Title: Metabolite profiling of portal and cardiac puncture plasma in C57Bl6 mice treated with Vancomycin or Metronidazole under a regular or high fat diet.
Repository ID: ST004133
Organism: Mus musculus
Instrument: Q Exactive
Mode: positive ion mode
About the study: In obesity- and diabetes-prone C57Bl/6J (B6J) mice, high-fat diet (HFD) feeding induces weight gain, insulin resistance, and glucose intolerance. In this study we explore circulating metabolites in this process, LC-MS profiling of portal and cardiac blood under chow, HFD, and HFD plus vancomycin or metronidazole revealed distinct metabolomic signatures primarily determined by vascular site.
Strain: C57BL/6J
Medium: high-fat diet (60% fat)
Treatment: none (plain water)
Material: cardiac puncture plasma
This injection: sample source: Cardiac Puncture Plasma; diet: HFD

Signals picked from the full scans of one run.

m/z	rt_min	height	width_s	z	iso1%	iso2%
141.958	15.59	6.8e5	13	-	-	-
125.985	15.60	7.1e5	12	-	-	-
79.021	15.63	1.8e6	6	-	-	-
102.127	15.64	1.9e6	4	-	-	-
75.100	15.64	3.3e5	1	-	-	-
125.985	15.64	6.8e5	4	-	-	-
75.099	15.65	4.0e5	5	-	-	-
125.985	15.69	6.8e5	2	-	-	-
79.021	15.69	1.8e6	13	-	-	-
102.127	15.70	1.9e6	4	-	-	-
125.985	15.72	6.4e5	1	-	-	-
102.127	15.76	1.8e6	3	-	-	-
125.985	15.76	6.6e5	2	-	-	-
167.012	15.77	6.2e5	11	-	-	-
141.958	15.78	6.1e5	11	-	-	-
125.986	15.83	6.8e5	4	-	-	-
102.127	15.83	1.9e6	7	-	-	-
125.985	15.84	6.8e5	4	-	-	-
102.127	15.89	1.8e6	1	-	-	-
141.958	15.94	6.1e5	4	-	-	-
102.127	15.94	1.9e6	4	-	-	-
79.021	15.94	1.7e6	6	-	-	-
125.985	15.96	6.9e5	5	-	-	-
